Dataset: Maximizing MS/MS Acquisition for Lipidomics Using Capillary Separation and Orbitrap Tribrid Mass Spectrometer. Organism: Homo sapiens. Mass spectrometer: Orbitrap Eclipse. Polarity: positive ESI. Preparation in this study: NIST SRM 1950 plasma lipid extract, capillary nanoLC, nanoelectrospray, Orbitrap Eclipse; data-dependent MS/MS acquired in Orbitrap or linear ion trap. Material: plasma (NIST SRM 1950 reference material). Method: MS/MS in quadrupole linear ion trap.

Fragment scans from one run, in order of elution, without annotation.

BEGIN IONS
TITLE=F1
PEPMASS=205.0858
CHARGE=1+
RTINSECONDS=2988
44.905 14
54.916 8
68.989 12
71.013 9
76.091 22
82.880 19
88.094 47
91.014 13
96.925 20
106.002 25
106.997 36
112.074 13
114.886 52
118.977 40
121.945 66
123.829 22
128.068 12
129.863 7
132.125 31
132.904 100
134.136 26
143.054 7
145.118 35
146.190 33
147.048 26
147.958 12
148.955 35
149.812 97
159.988 78
163.896 26
164.212 8
171.022 9
176.912 12
178.079 24
188.093 60
191.054 9
END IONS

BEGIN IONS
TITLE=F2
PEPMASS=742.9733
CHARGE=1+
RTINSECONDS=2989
184.027 16
383.756 19
398.967 14
399.849 9
410.777 9
412.025 17
413.703 5
424.653 8
425.760 7
426.286 9
426.712 20
427.075 6
427.859 6
441.203 5
453.695 41
454.264 5
467.957 10
468.778 21
469.273 5
482.805 12
495.756 41
496.081 25
497.390 5
509.920 10
510.859 78
513.884 5
524.947 19
536.595 13
537.932 79
561.254 6
570.756 6
577.956 11
618.721 5
619.932 100
700.848 15
742.982 78
END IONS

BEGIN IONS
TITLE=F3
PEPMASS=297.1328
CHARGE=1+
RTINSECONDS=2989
54.960 37
57.016 17
58.960 3
68.985 12
71.104 7
72.998 30
74.943 4
83.084 11
85.091 8
88.036 3
90.999 30
92.083 5
93.063 7
95.085 5
97.062 6
109.058 6
123.066 4
131.061 3
133.035 6
135.032 4
138.905 5
151.034 3
181.094 7
195.027 3
199.087 3
210.880 3
223.202 2
224.976 38
225.989 12
227.026 100
228.258 3
228.929 10
230.922 3
279.101 6
281.030 12
283.027 15
END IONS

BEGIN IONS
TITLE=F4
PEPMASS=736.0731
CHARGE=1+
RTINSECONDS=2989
73.986 29
102.090 100
199.249 4
215.220 5
370.723 4
382.673 3
383.828 3
399.965 3
425.836 11
437.103 3
440.899 8
450.008 3
467.807 11
468.688 4
470.416 4
482.788 8
489.172 4
510.067 17
513.036 4
525.024 7
529.144 4
539.025 3
542.849 5
543.749 4
551.993 28
557.068 5
583.772 6
584.473 3
607.207 4
608.038 6
657.768 5
672.143 4
676.177 4
682.769 4
700.358 3
718.776 3
END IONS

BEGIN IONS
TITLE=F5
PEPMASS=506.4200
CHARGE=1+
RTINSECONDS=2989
56.000 1
74.012 3
83.012 2
88.054 100
97.040 2
102.125 12
121.143 3
134.928 1
146.948 3
166.955 2
202.230 6
225.032 2
242.283 2
243.215 2
250.204 1
256.102 1
299.090 3
301.082 2
312.743 2
313.221 3
314.042 2
357.691 3
360.947 1
365.360 1
375.284 2
381.386 2
384.722 1
408.187 2
410.232 1
411.971 2
429.258 1
432.912 3
445.917 2
464.256 2
478.137 1
496.538 3
END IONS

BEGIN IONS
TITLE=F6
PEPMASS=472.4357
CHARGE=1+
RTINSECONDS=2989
57.013 6
73.943 10
89.040 9
102.110 100
104.922 10
117.111 12
120.942 9
137.126 8
142.080 7
143.154 10
159.208 10
162.032 6
181.122 8
230.128 6
231.021 59
270.282 9
313.278 8
335.129 6
356.867 61
360.936 9
374.847 22
385.067 5
388.771 7
398.455 6
400.338 7
401.216 9
402.317 14
403.063 8
403.825 6
408.409 9
422.673 18
430.801 22
438.272 9
439.958 13
450.922 22
453.929 11
END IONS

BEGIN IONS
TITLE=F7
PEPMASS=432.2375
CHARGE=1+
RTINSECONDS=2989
68.913 4
71.063 3
72.906 10
73.962 7
83.109 8
86.068 3
86.911 3
89.089 6
91.077 4
97.057 3
99.043 6
119.012 100
129.015 8
135.073 19
150.100 3
167.101 7
192.151 3
195.161 6
210.894 3
232.266 3
258.272 3
280.996 4
281.342 3
291.239 4
323.246 3
344.209 5
359.842 4
360.211 3
360.884 7
361.208 3
361.928 17
376.427 3
387.133 4
390.343 3
397.223 3
401.967 6
END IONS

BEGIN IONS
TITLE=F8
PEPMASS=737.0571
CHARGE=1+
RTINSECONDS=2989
73.982 17
88.087 95
103.140 30
332.862 13
355.776 12
356.899 22
384.716 15
385.252 13
385.867 12
400.325 10
417.016 10
425.972 12
426.938 46
443.184 11
456.769 11
468.960 51
483.964 29
485.279 16
499.151 13
501.518 12
510.006 15
511.062 47
524.900 10
525.549 24
525.907 37
546.172 10
552.943 100
553.276 24
584.779 15
585.080 33
598.399 10
616.989 10
619.858 22
655.671 15
658.798 23
719.009 21
END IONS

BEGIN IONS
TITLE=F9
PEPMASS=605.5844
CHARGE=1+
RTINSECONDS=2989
66.968 12
69.026 22
70.962 12
81.061 28
83.070 12
97.084 15
109.045 42
123.019 12
125.046 9
134.971 17
148.990 11
188.997 6
216.104 8
225.142 7
249.261 16
254.186 6
265.255 23
299.309 96
346.191 34
387.459 12
396.994 6
400.330 8
404.923 8
427.739 6
444.658 8
457.879 9
472.910 12
477.937 9
495.700 8
499.908 6
505.881 11
522.005 18
541.667 8
564.090 18
570.611 100
588.369 6
END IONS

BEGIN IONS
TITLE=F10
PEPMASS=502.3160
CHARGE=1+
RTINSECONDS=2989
71.063 3
72.982 5
73.999 9
88.054 100
89.065 11
102.108 14
103.081 2
117.007 3
119.114 5
132.947 2
135.041 2
184.159 2
203.101 2
211.064 2
217.133 2
243.129 2
253.026 3
261.140 3
264.323 2
266.156 3
268.900 2
286.878 2
287.209 2
308.251 11
315.067 2
324.179 2
354.118 5
361.251 5
382.090 5
398.120 2
422.234 3
440.026 2
443.466 2
467.241 2
484.304 4
485.350 3
END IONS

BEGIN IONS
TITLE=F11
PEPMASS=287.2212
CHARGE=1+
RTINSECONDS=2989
54.922 20
57.917 5
62.941 11
66.891 6
69.072 38
72.941 8
81.103 17
83.005 6
84.957 5
95.084 12
99.032 100
105.003 4
107.070 6
109.018 4
111.081 27
116.992 13
121.046 15
125.011 9
143.087 8
147.047 7
149.074 12
159.008 4
161.097 9
163.106 4
171.032 5
175.068 6
181.913 4
185.200 4
200.852 6
222.970 5
224.921 5
230.997 7
241.106 6
259.235 8
269.060 11
270.841 7
END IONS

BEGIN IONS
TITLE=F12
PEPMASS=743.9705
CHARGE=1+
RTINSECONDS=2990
356.703 10
358.742 9
384.971 15
399.674 6
400.924 6
412.819 60
413.468 6
426.817 8
427.500 7
427.924 14
429.355 5
441.521 5
442.065 7
449.785 7
452.770 6
454.751 35
455.127 8
468.823 22
469.490 15
469.910 39
483.839 17
484.706 7
496.348 8
496.903 65
510.909 10
511.825 74
512.346 16
514.942 6
525.954 36
538.815 100
539.378 8
570.715 6
578.950 33
608.407 7
620.014 8
620.839 92
END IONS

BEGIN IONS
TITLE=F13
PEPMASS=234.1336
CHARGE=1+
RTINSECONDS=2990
44.907 20
53.014 2
54.970 10
56.942 4
67.011 2
68.969 2
70.010 3
71.091 5
85.069 2
89.064 9
93.063 2
95.121 2
100.035 3
100.992 11
109.138 5
111.000 38
122.142 5
129.065 11
131.123 2
147.085 5
155.033 68
159.987 5
173.063 100
175.019 3
177.052 3
177.928 11
188.232 2
192.038 3
195.889 3
197.773 2
198.771 5
199.093 8
205.196 2
205.951 13
215.941 4
217.131 63
END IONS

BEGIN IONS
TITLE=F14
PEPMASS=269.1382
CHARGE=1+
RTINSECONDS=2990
56.955 36
57.894 4
69.037 7
70.104 5
70.983 14
78.983 4
81.025 3
83.089 6
85.995 5
88.048 9
95.095 8
98.047 12
99.128 100
99.970 42
101.111 7
114.009 5
120.118 4
126.082 6
154.104 9
158.027 22
159.075 4
159.902 4
168.009 4
171.133 6
182.995 6
185.961 6
188.859 3
193.233 4
195.829 6
197.059 4
210.113 10
213.999 4
217.143 3
227.982 20
234.870 3
252.302 8
END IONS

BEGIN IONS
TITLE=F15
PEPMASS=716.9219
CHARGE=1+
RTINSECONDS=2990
355.783 21
357.766 30
369.319 13
371.073 14
382.677 17
383.781 15
384.867 20
385.417 42
385.814 52
399.715 26
400.866 23
425.819 15
426.756 43
427.854 51
441.488 17
442.765 33
469.801 37
470.141 39
484.666 33
485.823 14
495.819 19
497.751 18
511.865 100
515.798 51
522.561 22
523.002 19
523.532 17
536.848 13
542.800 13
543.927 37
565.056 30
565.567 32
565.884 20
579.926 66
592.887 24
607.005 61
END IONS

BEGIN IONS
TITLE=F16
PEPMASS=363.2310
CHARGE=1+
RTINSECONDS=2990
56.911 27
57.941 1
60.033 3
88.083 2
88.955 1
94.910 1
99.006 3
102.045 100
119.092 1
123.900 1
148.920 49
153.073 2
164.987 1
178.033 2
180.121 2
195.026 3
201.996 2
202.879 1
225.232 2
239.101 2
241.146 1
250.969 10
261.285 1
273.992 1
303.215 1
307.027 3
320.986 1
334.824 1
346.031 1
END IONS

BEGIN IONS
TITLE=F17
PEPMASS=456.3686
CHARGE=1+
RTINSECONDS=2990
59.033 24
74.095 92
83.943 12
85.007 15
101.011 10
103.008 14
104.062 21
125.079 11
131.002 10
145.070 28
149.089 20
167.002 14
186.788 11
231.173 100
232.124 27
250.099 15
284.937 23
322.225 11
335.985 17
351.281 12
356.359 18
356.921 24
358.386 23
359.437 11
360.337 10
370.857 15
386.419 10
400.227 14
401.113 20
411.345 12
413.852 13
424.304 13
426.905 15
438.129 53
438.823 10
439.225 22
END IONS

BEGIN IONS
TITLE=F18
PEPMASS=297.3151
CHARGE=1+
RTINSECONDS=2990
54.913 19
57.040 23
68.900 9
71.061 15
72.953 28
75.015 4
79.050 3
81.069 16
82.980 8
85.083 10
87.030 4
90.957 16
93.043 9
94.957 2
97.096 10
99.031 5
109.073 6
111.137 6
120.948 5
125.137 2
133.058 8
135.131 4
139.133 8
149.032 3
153.027 4
199.198 3
211.224 2
225.047 28
226.027 19
226.989 100
227.999 4
229.098 12
279.190 4
280.952 9
281.300 3
283.021 14
END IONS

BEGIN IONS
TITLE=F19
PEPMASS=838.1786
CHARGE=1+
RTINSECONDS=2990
102.139 100
118.919 6
142.134 8
184.141 55
191.085 9
356.697 23
398.365 7
426.817 13
438.880 12
464.664 6
466.955 7
469.767 6
492.991 9
499.188 7
499.671 13
507.955 8
510.754 14
511.488 7
517.943 7
525.927 12
532.000 12
538.595 8
551.264 7
552.713 11
553.063 30
570.247 10
583.970 11
584.796 10
585.136 53
623.397 7
680.733 8
682.944 8
773.808 10
791.878 9
820.162 8
820.501 7
END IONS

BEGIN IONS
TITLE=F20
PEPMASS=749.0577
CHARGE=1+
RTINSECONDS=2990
97.030 46
100.098 42
102.108 100
137.130 45
240.984 51
342.124 24
370.742 24
384.961 27
385.934 50
393.458 27
398.724 37
413.883 24
433.222 34
442.926 41
449.502 27
459.760 24
467.144 27
485.832 41
495.750 44
499.365 31
507.326 26
515.458 23
516.087 25
522.051 56
535.557 36
550.775 25
571.406 36
574.910 32
580.089 74
611.421 78
618.283 26
621.088 33
643.078 34
687.020 28
720.199 32
731.802 68
END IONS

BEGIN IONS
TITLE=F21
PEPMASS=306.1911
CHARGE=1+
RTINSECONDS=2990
54.928 3
56.951 9
59.009 3
69.039 3
72.887 18
83.107 4
88.102 69
94.093 3
94.960 5
97.064 6
98.996 100
101.055 3
113.047 20
123.075 3
124.145 3
129.153 2
136.028 6
137.012 3
164.829 6
170.050 4
174.215 3
178.959 3
197.241 3
213.233 4
214.192 3
215.981 5
218.097 3
218.786 7
222.192 4
233.191 3
245.995 5
246.878 3
263.194 3
264.113 3
288.210 7
289.057 3
END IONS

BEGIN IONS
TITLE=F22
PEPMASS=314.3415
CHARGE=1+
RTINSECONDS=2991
54.947 71
56.961 6
57.930 2
70.986 3
72.999 2
79.049 4
81.022 36
83.093 3
85.075 2
88.065 3
91.058 100
92.054 55
96.047 1
97.060 4
99.042 11
100.029 3
123.087 2
125.017 1
135.014 2
148.976 39
149.956 30
153.005 5
211.824 1
224.270 1
225.091 86
226.161 4
END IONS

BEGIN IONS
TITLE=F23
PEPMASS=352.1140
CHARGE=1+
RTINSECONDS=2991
54.949 7
55.989 1
58.901 3
87.100 3
88.038 2
99.012 100
101.065 8
102.114 5
114.953 2
134.996 4
167.100 2
176.122 2
209.133 1
232.110 2
246.277 1
282.218 5
306.029 1
308.301 1
310.127 1
324.111 2
333.897 1
334.265 1
335.052 2
END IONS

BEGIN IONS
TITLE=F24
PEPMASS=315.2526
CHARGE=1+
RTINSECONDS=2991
54.927 53
56.971 29
69.019 11
71.089 31
73.007 7
81.035 33
82.004 15
82.964 6
91.036 57
92.027 39
93.061 10
95.037 11
97.063 13
98.982 9
101.047 6
105.090 11
107.093 6
109.003 5
111.040 9
121.141 42
123.039 6
129.029 5
131.012 7
139.089 100
148.940 43
149.928 16
150.888 23
159.198 5
173.035 5
185.109 32
186.993 9
203.109 76
225.064 15
226.156 60
227.004 18
255.276 7
END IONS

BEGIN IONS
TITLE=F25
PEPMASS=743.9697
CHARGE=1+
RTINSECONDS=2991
88.124 30
184.143 37
286.350 35
356.945 14
358.771 13
362.139 9
401.912 12
413.400 13
413.726 14
428.851 12
429.682 19
431.019 21
443.821 28
456.414 12
456.811 31
470.820 15
471.836 34
472.780 15
485.973 15
486.729 15
498.836 66
511.888 12
512.869 17
513.825 100
528.023 14
538.907 9
540.103 17
540.654 9
541.023 72
541.562 18
557.027 14
620.806 10
622.772 69
623.235 15
655.248 9
703.858 25
END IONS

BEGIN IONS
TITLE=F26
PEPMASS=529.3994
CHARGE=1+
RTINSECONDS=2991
88.104 3
102.135 100
103.138 19
104.100 25
184.076 31
511.107 1
511.451 4
END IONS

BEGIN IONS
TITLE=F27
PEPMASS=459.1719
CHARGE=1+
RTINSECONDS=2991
73.045 19
90.938 36
92.124 10
101.950 23
148.972 77
150.074 36
159.118 40
166.945 84
168.031 33
200.180 7
221.002 84
222.078 46
225.057 77
225.934 65
226.985 27
228.031 12
239.082 72
239.810 23
240.193 70
281.108 12
281.767 23
285.973 19
294.989 18
295.962 45
298.810 18
299.206 23
300.028 100
313.116 7
336.174 7
356.043 14
359.916 9
369.020 10
383.318 32
417.863 7
432.022 8
447.971 8
END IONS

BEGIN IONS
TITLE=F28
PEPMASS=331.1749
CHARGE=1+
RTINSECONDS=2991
52.896 2
56.991 16
66.947 2
69.019 5
71.023 6
80.920 8
83.056 7
85.006 6
89.019 3
90.985 5
91.963 4
95.031 4
97.041 3
99.002 100
100.997 3
104.977 2
107.981 4
117.065 5
118.969 3
127.044 2
149.996 7
151.109 4
162.927 3
171.113 4
174.955 4
176.934 8
187.153 2
215.211 3
224.807 2
227.267 3
228.987 40
231.095 3
241.221 3
249.981 3
270.981 31
313.293 8
END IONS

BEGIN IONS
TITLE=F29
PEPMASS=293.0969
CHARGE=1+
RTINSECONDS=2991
55.017 2
56.911 7
58.964 13
69.007 3
71.028 3
86.976 3
92.961 3
95.057 5
101.083 100
107.025 5
109.106 4
117.112 2
119.048 3
121.116 10
123.030 80
137.126 5
146.093 2
148.964 16
151.132 4
153.043 3
163.147 5
164.933 2
171.106 2
176.076 2
176.935 3
179.075 3
187.019 3
197.121 14
205.059 2
208.131 2
232.951 7
237.166 6
246.989 2
251.098 8
258.108 3
275.324 9
END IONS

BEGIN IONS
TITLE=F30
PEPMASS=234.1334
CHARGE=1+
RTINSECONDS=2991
44.994 2
54.900 1
56.954 100
59.000 2
69.062 1
81.115 1
83.026 2
90.999 1
95.108 6
99.012 1
109.033 3
119.119 1
121.130 2
123.075 5
133.103 1
135.070 3
137.053 2
149.004 1
151.096 2
161.173 2
163.012 2
173.178 1
174.068 2
175.106 4
179.070 100
179.937 1
189.041 2
193.013 2
199.101 1
207.061 3
217.200 3
218.104 2
219.018 2
END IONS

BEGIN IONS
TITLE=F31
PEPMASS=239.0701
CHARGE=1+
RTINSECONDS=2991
54.925 5
56.941 30
58.959 9
60.007 9
66.992 5
68.950 4
71.075 6
72.953 40
81.013 11
83.059 5
85.012 6
88.993 34
91.045 48
95.076 12
101.987 65
104.995 28
109.052 11
110.997 6
123.087 15
130.941 5
133.074 12
135.046 10
137.022 6
145.988 7
147.003 5
151.070 5
155.028 9
160.889 4
165.050 10
175.170 5
179.030 5
183.085 9
194.925 5
211.054 10
221.073 100
222.934 4
END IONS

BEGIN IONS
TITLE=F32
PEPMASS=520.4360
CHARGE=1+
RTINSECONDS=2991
72.944 1
78.924 1
86.033 6
98.016 2
102.109 100
103.975 8
115.071 2
137.145 2
148.889 4
153.139 2
167.169 4
168.037 2
184.014 31
222.047 5
225.043 2
239.086 2
264.157 9
271.865 3
299.011 7
299.881 3
308.269 1
337.309 2
342.301 1
342.833 2
346.367 2
360.091 4
376.882 1
400.256 1
416.159 3
422.203 2
427.736 2
438.668 2
460.226 2
464.303 2
478.313 2
503.676 3
END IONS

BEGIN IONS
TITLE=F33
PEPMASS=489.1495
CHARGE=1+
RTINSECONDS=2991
72.987 23
74.004 36
75.021 18
90.973 12
97.079 13
102.137 52
103.105 19
105.047 100
122.973 55
149.116 38
167.114 9
179.168 8
284.831 12
304.301 9
326.938 8
373.328 7
377.095 14
387.453 8
391.269 11
393.147 11
400.220 10
400.963 38
401.349 14
402.920 13
403.280 9
404.897 10
409.398 10
411.076 88
418.504 13
418.970 60
419.313 14
426.056 11
429.087 11
430.187 8
447.221 18
454.318 8
END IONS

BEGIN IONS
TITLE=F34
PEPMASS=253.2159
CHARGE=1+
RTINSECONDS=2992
54.995 19
56.931 72
58.894 25
69.028 39
71.067 29
81.014 49
82.888 11
88.990 15
93.098 11
95.020 50
96.995 29
99.030 84
104.927 19
109.016 42
112.967 12
118.969 9
121.098 11
123.073 40
132.930 9
137.170 16
140.956 68
147.173 11
151.001 32
165.093 10
171.105 9
178.973 52
181.149 10
197.116 100
198.979 8
209.099 9
210.917 15
217.133 12
225.052 16
229.041 57
230.884 8
235.068 20
END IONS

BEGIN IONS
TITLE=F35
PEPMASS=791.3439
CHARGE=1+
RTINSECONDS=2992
108.993 4
121.154 12
142.184 4
183.003 5
183.978 100
243.993 4
285.903 8
315.309 77
375.654 5
376.235 5
397.802 4
441.810 5
454.081 7
479.329 5
479.680 10
484.825 8
485.385 7
495.268 4
506.978 6
521.969 4
535.902 6
540.035 4
549.299 8
549.763 5
564.493 4
581.095 7
590.559 8
592.530 6
612.488 8
625.927 5
651.574 18
693.572 7
705.605 8
706.458 5
774.357 6
775.530 16
END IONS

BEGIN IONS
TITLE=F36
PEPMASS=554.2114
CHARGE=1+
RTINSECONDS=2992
88.067 3
151.077 3
221.092 3
223.017 11
224.957 6
227.097 4
238.990 3
239.908 3
241.132 11
242.119 3
285.181 2
296.938 4
298.965 2
301.249 3
302.040 2
302.771 2
355.022 12
356.861 3
357.208 9
357.834 21
361.141 2
370.990 6
373.045 2
384.934 21
385.831 100
426.906 11
427.828 41
441.719 2
453.291 9
453.919 3
468.883 5
469.868 41
470.440 3
486.206 2
511.890 13
519.388 2
END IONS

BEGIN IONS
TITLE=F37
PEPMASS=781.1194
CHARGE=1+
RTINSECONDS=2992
146.834 18
184.072 24
275.065 12
302.729 7
348.220 8
383.720 12
398.738 11
440.830 12
441.394 11
467.450 7
467.810 18
481.372 7
496.869 8
504.763 16
509.816 9
510.424 7
514.143 10
518.860 16
524.072 9
524.834 13
525.159 12
541.953 12
550.975 19
551.959 100
556.781 10
565.230 8
569.126 9
576.222 14
583.908 27
584.251 9
598.535 19
598.864 12
600.177 7
604.704 10
661.013 7
722.466 11
END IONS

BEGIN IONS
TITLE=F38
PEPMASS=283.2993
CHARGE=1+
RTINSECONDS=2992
54.986 11
88.093 38
142.037 100
END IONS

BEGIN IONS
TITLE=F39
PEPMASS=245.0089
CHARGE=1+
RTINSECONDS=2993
54.915 100
55.965 19
56.967 12
68.948 14
69.984 8
80.987 9
83.047 66
86.012 10
93.056 13
95.026 9
99.038 71
101.000 13
107.122 11
110.952 21
118.923 49
122.981 8
128.980 10
132.933 13
139.114 10
142.974 10
144.893 33
147.135 12
150.928 9
160.939 27
162.980 86
170.964 18
175.114 15
177.016 9
182.884 12
189.047 12
199.189 10
203.073 19
214.885 8
216.924 22
217.278 9
226.952 16
END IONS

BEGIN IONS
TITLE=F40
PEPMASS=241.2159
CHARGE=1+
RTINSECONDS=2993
54.959 49
56.956 100
59.023 13
67.016 40
68.913 65
69.969 13
71.065 38
72.934 20
80.970 32
83.035 70
85.045 44
93.029 34
95.074 49
97.075 56
100.980 23
109.110 25
110.986 33
114.019 15
120.970 30
124.953 40
127.063 13
139.038 19
141.107 23
142.136 37
148.987 26
157.114 33
159.081 35
167.189 24
181.215 21
182.901 17
185.007 65
194.991 21
199.134 43
213.047 34
222.786 15
223.213 78
END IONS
